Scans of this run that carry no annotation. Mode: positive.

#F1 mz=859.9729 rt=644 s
Ion m/z, I(rel) (%)
99.0830, 40
115.0743, 32
233.1758, 48
389.2532, 31
467.3061, 42
496.3271, 67
525.3447, 37
583.3929, 35
621.4230, 34
737.5001, 33
795.5432, 36
802.9001, 59
803.2093, 100
803.5519, 76
803.8735, 32
853.5836, 56
855.5981, 36
858.2800, 51

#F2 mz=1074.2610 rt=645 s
Ion m/z, I(rel) (%)
81.0331, 25
87.0437, 46
117.0911, 39
203.1245, 35
341.1953, 18
679.4769, 19
795.5511, 20
860.9374, 21
972.7305, 23
989.6631, 32
1024.2477, 18
1052.7367, 20
1053.2031, 37
1053.5681, 18
1053.7324, 40
1054.2388, 26
1071.2821, 32
1074.2549, 100

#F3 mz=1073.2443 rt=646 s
Ion m/z, I(rel) (%)
87.0440, 81
167.9805, 14
184.2008, 12
226.9532, 13
389.2340, 14
457.0784, 13
533.3269, 17
628.9860, 15
650.4194, 15
679.4974, 12
803.2238, 15
982.3721, 13
990.6987, 12
1052.7286, 29
1053.2208, 29
1053.2788, 13
1070.2964, 12
1073.2517, 100

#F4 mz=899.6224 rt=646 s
Ion m/z, I(rel) (%)
87.0419, 9
101.0693, 7
157.1218, 15
198.1167, 9
389.2526, 7
448.2910, 6
554.3762, 12
559.5147, 15
612.8881, 7
617.4827, 7
621.4227, 7
796.5486, 7
816.5578, 7
879.9282, 11
896.6717, 8
897.7195, 7
897.9599, 21
899.6224, 100

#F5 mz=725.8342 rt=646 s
Ion m/z, I(rel) (%)
81.0312, 3
87.0433, 10
117.0905, 3
175.1311, 3
200.1201, 3
203.1246, 4
233.1733, 3
447.2898, 3
467.3042, 3
467.8148, 3
685.4368, 26
686.4396, 14
706.1492, 5
723.1661, 12
723.4981, 15
723.8362, 17
724.1759, 16
725.8293, 100

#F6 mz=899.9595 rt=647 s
Ion m/z, I(rel) (%)
101.0956, 7
117.0918, 6
313.1947, 5
363.9180, 8
583.4103, 7
613.4039, 6
661.4469, 6
795.5536, 6
853.5830, 10
879.6107, 6
895.9582, 8
896.6609, 6
897.2863, 5
897.6469, 7
897.9158, 6
897.9897, 8
898.2949, 15
899.9655, 100

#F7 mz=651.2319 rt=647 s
Ion m/z, I(rel) (%)
337.1052, 100
338.1104, 18
339.1176, 5
647.4384, 3
648.1204, 4
648.3974, 3
648.4433, 12
648.7972, 3
649.4316, 7

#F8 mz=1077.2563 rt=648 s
Ion m/z, I(rel) (%)
505.3329, 4
533.3171, 3
959.6413, 4
1002.6699, 3
1052.7238, 7
1053.6990, 3
1073.2555, 10
1073.7551, 12
1074.2626, 27
1074.7599, 13
1075.2024, 4
1075.2429, 3
1075.3019, 5
1075.5146, 4
1075.6107, 4
1075.7261, 100
1077.2518, 78

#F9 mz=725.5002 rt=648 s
Ion m/z, I(rel) (%)
81.0311, 3
87.0416, 3
117.0911, 7
175.1331, 6
200.1192, 2
215.1432, 3
229.1450, 2
244.1683, 4
267.1822, 2
325.2289, 2
663.4636, 2
685.4363, 21
686.4459, 7
718.1716, 2
723.1553, 8
723.5053, 9
723.8395, 16
725.4963, 100

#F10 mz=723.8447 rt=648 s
Ion m/z, I(rel) (%)
81.0316, 34
87.0444, 36
99.0814, 18
117.0892, 28
175.1356, 19
200.1208, 16
203.1272, 21
233.1751, 18
244.1660, 15
267.1796, 17
325.2197, 20
389.2590, 17
685.4325, 100
686.4414, 59
718.4984, 15
721.4849, 23
721.6042, 20
723.8461, 63

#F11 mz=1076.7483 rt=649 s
Ion m/z, I(rel) (%)
87.0445, 6
166.9026, 4
475.2926, 4
728.4825, 4
782.8203, 3
881.5999, 3
911.6224, 4
1052.7173, 14
1053.2095, 8
1053.7433, 4
1073.1439, 3
1073.2496, 10
1073.6505, 3
1073.7606, 14
1074.2688, 18
1074.4010, 4
1074.7668, 8
1076.7422, 100

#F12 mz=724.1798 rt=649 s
Ion m/z, I(rel) (%)
81.0300, 18
87.0429, 29
117.0876, 21
186.1249, 15
233.1712, 15
247.8316, 15
273.1904, 25
305.8701, 14
331.2147, 17
344.9014, 24
447.2958, 26
467.3059, 17
685.4340, 100
686.4414, 50
718.5057, 20
721.5110, 15
722.5092, 15
724.1747, 70

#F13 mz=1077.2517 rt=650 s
Ion m/z, I(rel) (%)
87.0433, 3
157.1296, 4
421.1962, 3
560.9109, 2
679.4606, 3
735.4888, 3
1052.7322, 3
1053.7227, 6
1068.3081, 2
1073.2452, 8
1073.6749, 3
1073.7318, 4
1074.2518, 6
1074.3206, 5
1074.7657, 5
1075.2712, 7
1075.7341, 42
1077.2474, 100

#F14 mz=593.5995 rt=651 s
Ion m/z, I(rel) (%)
262.9613, 4
309.3280, 15
310.3095, 100
311.3073, 24
327.3405, 28
328.1934, 5
328.3383, 6
362.9246, 4
365.1226, 5
520.7162, 4
525.2776, 6
590.0704, 6
590.4002, 7
590.7265, 6
591.3574, 8
591.4180, 5
591.4534, 7
593.6009, 84

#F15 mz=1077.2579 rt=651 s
Ion m/z, I(rel) (%)
117.0897, 5
389.2554, 3
417.2437, 3
680.4572, 3
722.5724, 3
853.5973, 4
911.6219, 3
989.1517, 3
1048.2162, 3
1066.3284, 3
1073.2603, 9
1073.7563, 5
1074.2601, 21
1074.7683, 19
1075.1024, 3
1075.2799, 6
1075.7209, 33
1077.2538, 100

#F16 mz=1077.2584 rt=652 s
Ion m/z, I(rel) (%)
87.0437, 5
101.0935, 2
177.0994, 2
506.3673, 2
563.3801, 3
617.7568, 2
737.5244, 4
795.5331, 2
970.6544, 3
1073.2358, 5
1073.7788, 5
1074.2793, 17
1074.7223, 6
1074.7786, 10
1075.2035, 2
1075.2627, 6
1075.7292, 26
1077.2512, 100

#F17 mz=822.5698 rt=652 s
Ion m/z, I(rel) (%)
99.0800, 7
220.9739, 4
226.9513, 8
374.7773, 4
447.2832, 4
615.5927, 5
626.9100, 4
641.4401, 5
802.8841, 8
803.2408, 6
803.5488, 4
819.6080, 6
819.9138, 12
820.2208, 10
820.5198, 5
820.5672, 8
820.9189, 14
822.5692, 100

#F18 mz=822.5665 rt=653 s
Ion m/z, I(rel) (%)
81.0309, 5
87.0435, 7
115.0715, 6
313.1857, 6
422.3008, 6
467.3154, 5
583.8978, 6
612.4183, 6
737.5020, 6
795.5349, 6
802.8983, 10
818.9247, 8
819.9055, 16
820.0906, 6
820.2338, 13
820.5634, 15
820.9055, 26
822.5679, 100

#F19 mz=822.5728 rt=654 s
Ion m/z, I(rel) (%)
87.0451, 10
158.9637, 5
203.1238, 4
467.8112, 6
505.3216, 6
554.3701, 5
554.8710, 8
612.4189, 5
615.5849, 5
686.4384, 5
787.0421, 5
802.8844, 5
818.9334, 4
819.5980, 5
820.2382, 5
820.5852, 30
820.9131, 21
822.5694, 100

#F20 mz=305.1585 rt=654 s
Ion m/z, I(rel) (%)
80.9480, 3
91.0460, 5
146.0234, 4
191.1072, 4
212.2423, 6
218.1244, 4
248.1137, 4
303.1000, 4
303.1387, 3
303.3453, 4
305.1546, 100

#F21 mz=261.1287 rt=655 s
Ion m/z, I(rel) (%)
90.9744, 10
134.0839, 3
201.1050, 3
220.1731, 4
226.9001, 3
230.8675, 3
237.9902, 4
261.1288, 100

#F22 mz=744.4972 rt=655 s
Ion m/z, I(rel) (%)
87.0440, 13
101.0950, 8
200.1252, 17
203.1344, 15
298.1884, 7
338.1006, 8
501.3020, 8
725.5007, 49
725.8398, 47
726.0341, 9
726.1635, 36
726.5002, 11
741.5267, 10
741.6802, 8
742.0125, 9
742.5114, 23
742.8528, 23
744.4940, 100

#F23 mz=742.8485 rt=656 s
Ion m/z, I(rel) (%)
81.0281, 23
87.0445, 100
200.1203, 56
213.1092, 23
215.1438, 27
287.1832, 47
331.2264, 31
337.1072, 29
408.2781, 23
661.4596, 24
679.4479, 26
725.4967, 42
725.8278, 56
738.7816, 32
738.8415, 23
739.4998, 37
740.5621, 25
741.1803, 35

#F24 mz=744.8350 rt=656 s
Ion m/z, I(rel) (%)
87.0436, 28
226.9497, 6
261.1685, 10
334.8878, 6
480.3029, 7
488.3288, 6
505.3474, 6
649.4380, 7
725.4997, 21
725.8323, 39
726.1683, 22
726.5203, 7
741.6323, 7
741.9860, 6
742.5035, 28
742.8507, 23
743.2015, 21
744.8369, 100

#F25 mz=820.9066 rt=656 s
Ion m/z, I(rel) (%)
87.0431, 77
117.0903, 59
409.2675, 64
438.2927, 59
438.7813, 70
466.3019, 62
503.3286, 59
505.3330, 60
525.3461, 68
554.8756, 58
564.3749, 72
583.4002, 78
612.4259, 100
621.4178, 68
719.4996, 59
737.5027, 88
786.5624, 86
818.5717, 75

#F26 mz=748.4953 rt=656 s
Ion m/z, I(rel) (%)
215.1425, 10
603.4047, 10
725.4969, 100
725.8277, 63
726.1687, 59
726.5070, 10
726.8331, 13
726.8758, 10
729.4972, 9
744.5032, 65
744.8328, 83
745.1716, 69
745.5187, 48
745.6029, 31
745.8356, 25
746.7802, 10
746.8553, 16
748.4933, 27

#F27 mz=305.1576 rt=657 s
Ion m/z, I(rel) (%)
80.9481, 4
82.9401, 3
91.0483, 2
113.0552, 3
147.0833, 3
206.1937, 3
212.2367, 13
213.2398, 3
239.0375, 4
240.9842, 2
245.1511, 4
303.1399, 3
305.1563, 100

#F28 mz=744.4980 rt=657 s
Ion m/z, I(rel) (%)
87.0454, 11
203.1291, 5
229.1372, 4
264.1834, 4
705.9629, 4
725.5044, 30
725.8279, 18
726.1719, 13
726.5004, 6
741.1973, 4
741.3378, 4
741.3918, 4
741.4685, 4
741.5305, 4
742.0022, 6
742.5171, 22
742.8490, 17
744.4999, 100

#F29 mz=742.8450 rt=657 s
Ion m/z, I(rel) (%)
80.9453, 22
81.0319, 33
87.0434, 60
117.0914, 29
145.0844, 21
226.9390, 26
229.1349, 33
233.1768, 26
317.2166, 30
365.1351, 41
725.4965, 38
725.8264, 53
729.4888, 31
739.0142, 50
739.6114, 54
740.5109, 22
741.2056, 31
742.8517, 100

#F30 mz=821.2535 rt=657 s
Ion m/z, I(rel) (%)
81.0289, 66
87.0446, 73
99.0779, 81
117.0909, 86
186.1189, 60
331.2232, 49
389.2472, 47
421.9721, 44
448.3029, 44
467.3052, 60
496.3238, 64
563.3789, 69
583.4014, 72
679.4564, 48
737.5046, 48
795.5506, 49
817.0778, 48
821.2546, 100

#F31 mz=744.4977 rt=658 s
Ion m/z, I(rel) (%)
87.0430, 18
99.0786, 5
117.0927, 7
200.1223, 4
203.1298, 7
229.1450, 4
257.1584, 4
452.2988, 4
725.5012, 28
725.8295, 26
726.1636, 15
741.1931, 4
741.4672, 4
741.5257, 8
742.0203, 4
742.5067, 17
742.8420, 20
744.4987, 100

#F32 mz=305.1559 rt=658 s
Ion m/z, I(rel) (%)
90.9771, 4
91.0527, 3
92.0552, 2
138.9093, 2
145.0883, 4
212.1662, 3
212.2430, 5
222.1087, 2
259.1962, 4
303.1335, 3
305.1583, 100

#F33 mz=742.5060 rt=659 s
Ion m/z, I(rel) (%)
81.0312, 23
87.0445, 100
145.0874, 22
200.1185, 27
276.8491, 21
317.2057, 27
331.2253, 23
466.3146, 22
533.3978, 25
725.5035, 29
725.8359, 44
738.6469, 24
739.0134, 22
739.5669, 22
739.6328, 35
739.8299, 38
740.6107, 29
742.5060, 69

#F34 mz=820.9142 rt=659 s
Ion m/z, I(rel) (%)
99.0791, 16
157.1243, 20
175.1297, 20
226.9507, 18
306.2083, 21
325.2186, 16
380.2395, 20
383.2660, 16
389.2578, 24
438.2817, 18
447.2957, 19
525.8519, 17
641.4403, 20
737.5104, 21
795.5481, 22
797.5289, 18
815.2454, 23
820.9139, 100

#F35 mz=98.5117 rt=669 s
Ion m/z, I(rel) (%)
77.9997, 5
86.0086, 4
87.0033, 83
87.0874, 3
88.0052, 13
90.0320, 4
90.9458, 9
96.0094, 100
97.0106, 15

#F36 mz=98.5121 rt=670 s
Ion m/z, I(rel) (%)
78.0007, 10
80.9746, 6
86.0068, 4
87.0042, 100
88.0043, 14
95.0102, 3
96.0088, 80
97.0105, 38

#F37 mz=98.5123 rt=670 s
Ion m/z, I(rel) (%)
77.9986, 20
80.9736, 8
81.9939, 4
87.0048, 98
88.0024, 7
90.9436, 6
96.0094, 100
97.0097, 31

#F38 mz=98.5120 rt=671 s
Ion m/z, I(rel) (%)
77.9987, 8
80.9795, 5
82.9950, 5
87.0036, 100
88.0044, 16
88.0229, 6
88.0763, 5
90.9481, 8
96.0093, 97
97.0096, 9

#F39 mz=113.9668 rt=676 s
Ion m/z, I(rel) (%)
90.9475, 99
91.9498, 3
100.9434, 13
108.9583, 20
113.9632, 100

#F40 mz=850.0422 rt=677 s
Ion m/z, I(rel) (%)
105.0386, 7
149.0570, 9
163.0861, 9
543.9539, 6
592.5614, 6
598.1696, 6
655.9703, 10
672.8405, 6
675.9855, 18
694.1464, 6
743.0137, 6
745.5539, 6
776.4006, 9
807.9006, 7
807.9998, 100
808.0668, 6
808.9991, 18
850.0371, 22

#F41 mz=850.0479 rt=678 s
Ion m/z, I(rel) (%)
227.9324, 5
320.9165, 10
433.8109, 7
523.9631, 5
563.9658, 6
578.1185, 5
655.9938, 9
657.9124, 5
675.9865, 14
693.3773, 7
752.5588, 6
776.6032, 5
788.3450, 5
807.7170, 7
807.7690, 5
808.0004, 100
809.0009, 9
850.0524, 15

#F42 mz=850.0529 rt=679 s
Ion m/z, I(rel) (%)
212.9178, 5
245.9364, 7
299.9320, 6
319.9334, 7
472.9394, 8
523.9562, 5
550.5981, 5
655.9634, 5
670.0960, 6
672.9510, 7
675.9673, 10
735.5420, 5
756.5858, 6
776.6022, 6
808.0018, 100
808.9884, 11
809.9883, 5
850.0472, 28

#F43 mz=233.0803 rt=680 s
Ion m/z, I(rel) (%)
105.0325, 27
113.9656, 9
116.0017, 8
162.9009, 9
167.9629, 16
170.9106, 8
172.9543, 19
175.9228, 9
178.9143, 10
188.9285, 31
193.9287, 30
197.0109, 20
209.0688, 22
211.9404, 24
228.1502, 11
228.9698, 8
229.9550, 20
233.0784, 100

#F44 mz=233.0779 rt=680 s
Ion m/z, I(rel) (%)
105.0330, 20
113.9634, 13
136.9310, 5
154.9905, 6
163.0719, 6
170.9134, 9
171.0992, 4
188.9202, 15
191.9240, 5
193.9296, 12
193.9590, 8
208.9390, 9
209.0595, 12
209.9396, 7
211.9415, 31
215.0236, 15
220.9040, 6
233.0800, 100

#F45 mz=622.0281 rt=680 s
Ion m/z, I(rel) (%)
117.9930, 7
149.9034, 7
243.9440, 11
262.8686, 8
333.9499, 10
413.9984, 7
415.9759, 8
494.8078, 8
516.3668, 9
520.9643, 10
522.7612, 8
540.0054, 9
558.8898, 9
563.2570, 7
565.9601, 8
567.4533, 8
575.3261, 7
622.0307, 100

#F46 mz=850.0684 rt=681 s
Ion m/z, I(rel) (%)
127.0342, 4
162.0702, 4
211.1188, 4
391.9317, 4
451.9541, 6
562.3628, 5
563.9578, 4
583.9647, 4
675.7227, 4
675.9714, 4
693.9986, 5
724.0687, 6
746.7269, 5
757.6300, 4
807.4298, 5
807.9408, 9
808.0040, 100
808.9936, 7

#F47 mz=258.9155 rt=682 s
Ion m/z, I(rel) (%)
105.0330, 7
123.0687, 8
160.9398, 9
172.9530, 7
178.9257, 7
195.9708, 15
219.0018, 9
220.9104, 9
223.9216, 8
224.8377, 9
233.9215, 7
234.9215, 15
235.9502, 9
239.9993, 8
240.9051, 17
251.9527, 9
254.9456, 7
258.9170, 100

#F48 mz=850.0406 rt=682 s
Ion m/z, I(rel) (%)
234.8314, 4
234.9666, 4
241.9723, 4
245.9374, 7
543.9664, 5
563.9657, 4
584.9538, 4
661.3876, 4
675.9785, 9
694.0084, 4
764.5876, 6
768.7342, 4
787.5732, 6
807.8284, 5
807.9984, 100
809.0104, 19
809.9912, 4
850.0400, 20

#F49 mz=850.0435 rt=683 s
Ion m/z, I(rel) (%)
164.0688, 6
184.9612, 5
248.9134, 6
319.9427, 12
543.9632, 10
547.6514, 5
655.9662, 6
675.9753, 14
676.9846, 6
693.6958, 6
710.4332, 5
722.4416, 5
792.5089, 8
795.6421, 5
807.9175, 11
807.9993, 100
809.0131, 18
850.0501, 22

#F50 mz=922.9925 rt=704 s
Ion m/z, I(rel) (%)
227.9270, 9
229.9199, 12
245.9377, 12
247.9333, 32
250.9129, 12
319.9337, 12
321.9288, 30
431.9469, 9
433.9444, 10
453.9447, 19
454.9309, 10
543.9603, 9
563.9691, 9
565.9620, 47
677.9778, 87
678.9739, 13
789.9902, 100
790.9940, 15

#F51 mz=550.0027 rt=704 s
Ion m/z, I(rel) (%)
74.9282, 10
90.9473, 12
114.9615, 9
115.9564, 15
117.9600, 10
175.0137, 11
233.0768, 21
234.9755, 10
337.1046, 100
338.1049, 23
379.7793, 9
385.3104, 12
399.7677, 10
441.4464, 8
493.4288, 8
526.9935, 45
527.4873, 18
529.1710, 10

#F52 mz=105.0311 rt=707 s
Ion m/z, I(rel) (%)
77.0381, 12
78.0401, 16
95.0506, 14
103.0538, 4
105.0327, 100

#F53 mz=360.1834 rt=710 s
Ion m/z, I(rel) (%)
105.0333, 24
163.0755, 100
164.0319, 4
164.0796, 18
164.9315, 4
232.9377, 4
252.9061, 4
262.8863, 9
274.1073, 6
285.8960, 6
296.9073, 4
309.8757, 5
311.8451, 4
311.8861, 4
313.3446, 4
314.8791, 11
319.8820, 4
326.4017, 4

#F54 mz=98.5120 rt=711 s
Ion m/z, I(rel) (%)
77.9974, 37
86.9911, 42
87.0046, 82
96.0091, 100
97.0051, 36

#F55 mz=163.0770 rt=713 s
Ion m/z, I(rel) (%)
80.9427, 10
95.0499, 8
105.0318, 55
106.0331, 9
123.9231, 5
139.9812, 17
141.9733, 6
145.0704, 7
163.0744, 100

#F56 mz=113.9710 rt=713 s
Ion m/z, I(rel) (%)
90.9471, 100
108.9604, 34
110.0146, 9

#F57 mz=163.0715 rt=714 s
Ion m/z, I(rel) (%)
105.0331, 100
106.0371, 26
127.0782, 19
129.9701, 11
139.9758, 22
145.0654, 24
149.9776, 19

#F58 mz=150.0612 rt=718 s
Ion m/z, I(rel) (%)
78.9965, 6
95.0469, 5
95.9449, 5
105.0068, 4
105.0327, 100
106.0337, 9
126.9701, 3
126.9990, 4
131.9429, 5
150.0626, 28

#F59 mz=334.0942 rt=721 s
Ion m/z, I(rel) (%)
149.0595, 100
150.0644, 18

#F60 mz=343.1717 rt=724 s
Ion m/z, I(rel) (%)
105.0326, 32
106.0374, 4
149.0543, 5
163.0744, 100
164.0784, 11

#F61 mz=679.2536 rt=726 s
Ion m/z, I(rel) (%)
327.9826, 5
337.1072, 72
338.0551, 6
338.1058, 15
338.9213, 4
356.0310, 6
356.8103, 5
365.1330, 100
366.1342, 29
400.0298, 6
454.8892, 6
523.9241, 6
550.6336, 5
551.0580, 4
551.5994, 6
583.7065, 5
597.9371, 5
646.7112, 5

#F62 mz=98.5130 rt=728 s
Ion m/z, I(rel) (%)
78.0034, 17
87.0070, 56
90.9474, 10
96.0094, 100

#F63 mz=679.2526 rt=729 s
Ion m/z, I(rel) (%)
127.0422, 4
163.0732, 4
337.1057, 45
338.1145, 7
365.1344, 100
366.1410, 28
367.1489, 4
442.6870, 3
487.3984, 4
556.7311, 3
613.3088, 3
648.8312, 5
675.4125, 3

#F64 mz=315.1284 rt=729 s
Ion m/z, I(rel) (%)
105.0320, 12
149.0590, 100
150.0637, 12

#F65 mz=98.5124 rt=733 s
Ion m/z, I(rel) (%)
78.0000, 23
82.9959, 20
87.0041, 100
88.0082, 34
96.0083, 38

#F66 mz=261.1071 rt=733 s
Ion m/z, I(rel) (%)
93.0680, 54
183.1058, 100
193.0197, 77
195.7651, 69
203.9284, 66
214.9137, 71
216.0077, 69
237.9384, 57
245.1048, 51
254.9575, 57
257.1515, 66
259.2880, 51

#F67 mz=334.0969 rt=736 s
Ion m/z, I(rel) (%)
105.0332, 7
149.0595, 100
150.0644, 18
334.0933, 7

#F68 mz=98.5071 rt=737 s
Ion m/z, I(rel) (%)
80.9687, 25
87.0079, 38
87.9918, 43
96.0116, 100

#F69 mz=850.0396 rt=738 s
Ion m/z, I(rel) (%)
175.9945, 6
183.9540, 7
236.9573, 7
245.9342, 12
337.0449, 9
395.8074, 8
401.2819, 7
431.9403, 10
459.8022, 9
556.7232, 7
564.9640, 6
629.6205, 8
679.9673, 7
748.6923, 7
808.0004, 100
808.8340, 7
808.9944, 13
850.0464, 34

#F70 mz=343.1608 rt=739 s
Ion m/z, I(rel) (%)
105.0332, 40
107.0399, 4
163.0746, 100
164.0800, 16
296.3588, 3
308.2393, 3

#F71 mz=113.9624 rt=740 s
Ion m/z, I(rel) (%)
83.0620, 5
86.0596, 4
90.9462, 87
100.9425, 15
108.9603, 6
113.9634, 100

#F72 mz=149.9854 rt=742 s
Ion m/z, I(rel) (%)
88.0172, 7
95.0492, 13
104.0051, 7
105.0340, 100
106.0386, 28
126.9721, 4
128.0177, 6
132.0029, 6
140.9512, 13

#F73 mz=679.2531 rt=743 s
Ion m/z, I(rel) (%)
149.0589, 5
150.0645, 4
163.0714, 4
333.2594, 4
335.1007, 5
337.1016, 34
338.1123, 14
365.1346, 100
366.1335, 21
367.1390, 6
399.1091, 4
404.8203, 4
467.0593, 5
474.8391, 5
482.2572, 4
577.8702, 4
602.7056, 5
645.5316, 5

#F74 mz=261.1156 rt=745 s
Ion m/z, I(rel) (%)
105.0306, 66
117.0859, 100
196.9369, 55
205.9257, 45
219.0190, 48
229.9018, 84
236.9444, 36
237.9463, 36
245.9847, 39
259.0890, 43

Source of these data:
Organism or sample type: Homo sapiens
MS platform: maXis
Study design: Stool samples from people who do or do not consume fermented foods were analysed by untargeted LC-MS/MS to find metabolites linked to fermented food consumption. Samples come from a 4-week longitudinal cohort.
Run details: material: feces
Dataset: Danone fermentation study
Keywords: fecal, fermentation, fermented foods
MassIVE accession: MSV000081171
